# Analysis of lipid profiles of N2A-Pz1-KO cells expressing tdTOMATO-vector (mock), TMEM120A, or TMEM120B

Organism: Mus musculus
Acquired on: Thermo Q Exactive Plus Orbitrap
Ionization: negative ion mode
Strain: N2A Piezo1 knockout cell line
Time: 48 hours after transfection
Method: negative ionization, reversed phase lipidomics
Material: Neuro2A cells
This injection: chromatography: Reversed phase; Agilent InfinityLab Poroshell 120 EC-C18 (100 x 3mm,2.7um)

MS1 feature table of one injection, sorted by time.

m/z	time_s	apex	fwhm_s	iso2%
217.0347	528	4.3e5	25	-
580.2656	528	3.3e5	17	-
285.2071	528	3.3e5	13	-
716.3378	528	2.8e5	22	-
608.2813	528	9.7e4	8	-
1015.6032	528	7.8e4	5	-
478.3901	528	5.9e4	14	-
526.2784	529	5.1e5	24	-
368.1479	529	3.1e5	16	-
384.1427	529	2.7e5	17	-
609.3048	529	1.6e5	11	-
234.0260	529	1.4e5	49	-
614.3465	529	1.1e5	22	-
458.2392	529	9.3e4	13	-
880.3459	529	7.8e4	13	-
450.2470	529	6.9e4	17	-
689.4164	529	6.4e4	7	-
991.5833	529	6.4e4	8	-
744.2726	529	6.2e4	13	-
478.2786	529	5.9e4	13	-
703.3088	530	1.3e5	17	-
662.2684	530	1.2e5	18	-
555.3052	530	7.6e4	18	-
645.3887	530	6.9e4	8	-
516.3321	530	3.5e5	20	-
221.1547	530	3.3e5	10	-
604.3499	530	1.6e5	30	-
556.2656	530	1.3e5	12	-
601.3621	530	8.3e4	14	-
597.2790	530	8.0e4	12	-
470.7560	530	5.9e4	6	-
538.3145	531	2.4e5	21	-
278.1478	531	1.0e5	10	-
462.2625	531	6.0e4	18	-
679.3090	532	5.5e5	13	-
294.2155	532	8.6e4	20	-
453.2709	532	7.4e4	8	-
697.2766	532	6.8e4	20	-
533.2879	532	6.7e4	6	-
1048.5766	532	6.3e4	8	-
479.2971	532	6.3e4	18	-
613.3837	532	6.2e4	12	-
421.2030	533	2.1e5	18	-
557.3365	533	1.7e5	8	-
309.1455	533	1.5e5	19	-
528.2856	533	1.2e5	23	-
843.3175	533	9.1e4	8	-
605.3515	533	7.6e4	13	-
383.1689	533	6.0e4	13	-
385.2027	533	5.7e4	6	-
425.2577	534	5.6e5	14	-
469.2839	534	3.9e5	11	-
614.2690	534	3.1e5	12	-
943.5839	534	1.8e5	15	-
306.0450	534	1.1e5	37	-
1090.6254	534	9.9e4	12	-
708.2728	534	7.7e4	19	-
264.0337	534	7.6e4	28	-
790.4722	534	7.0e4	4	-
550.2782	534	6.1e4	28	-
445.2246	534	6.1e4	13	-
1025.5850	534	5.9e4	11	-
301.2383	534	5.9e4	13	-
513.3100	535	2.2e5	15	-
761.3132	535	1.7e5	13	-
626.2687	535	1.6e5	20	-
901.5351	535	1.1e5	8	-
628.3831	535	1.1e5	12	-
923.5169	535	6.9e4	9	-
277.1444	535	4.5e5	13	-
594.2811	535	7.7e4	14	-
422.2064	535	7.0e4	8	-
383.2273	535	6.4e4	7	-
548.2392	535	6.3e4	14	-
536.2989	536	9.3e4	18	-
329.2696	536	7.7e4	16	-
860.2815	536	5.8e4	6	-
512.3356	537	2.6e5	11	-
341.1955	537	2.1e5	17	-
503.2058	537	6.6e4	17	-
243.1965	538	1.8e5	22	-
615.2723	538	8.4e4	13	-
778.2772	538	8.4e4	19	-
252.0015	538	7.0e4	31	-
696.2730	539	1.6e5	19	-
458.3487	539	1.5e5	12	-
517.3355	539	1.2e5	15	-
331.2045	539	9.3e4	17	-
252.9979	539	8.3e4	18	-
673.2963	539	6.3e4	6	-
557.3097	540	2.6e5	12	-
591.2914	540	1.9e5	19	-
491.2388	540	6.8e4	13	-
296.0084	540	6.3e4	13	-
239.0338	540	6.2e4	43	-
647.3200	540	2.4e5	18	-
586.3723	540	1.4e5	8	-
622.3339	540	1.3e5	10	-
483.2514	540	8.9e4	16	-
307.0413	540	7.8e4	28	-
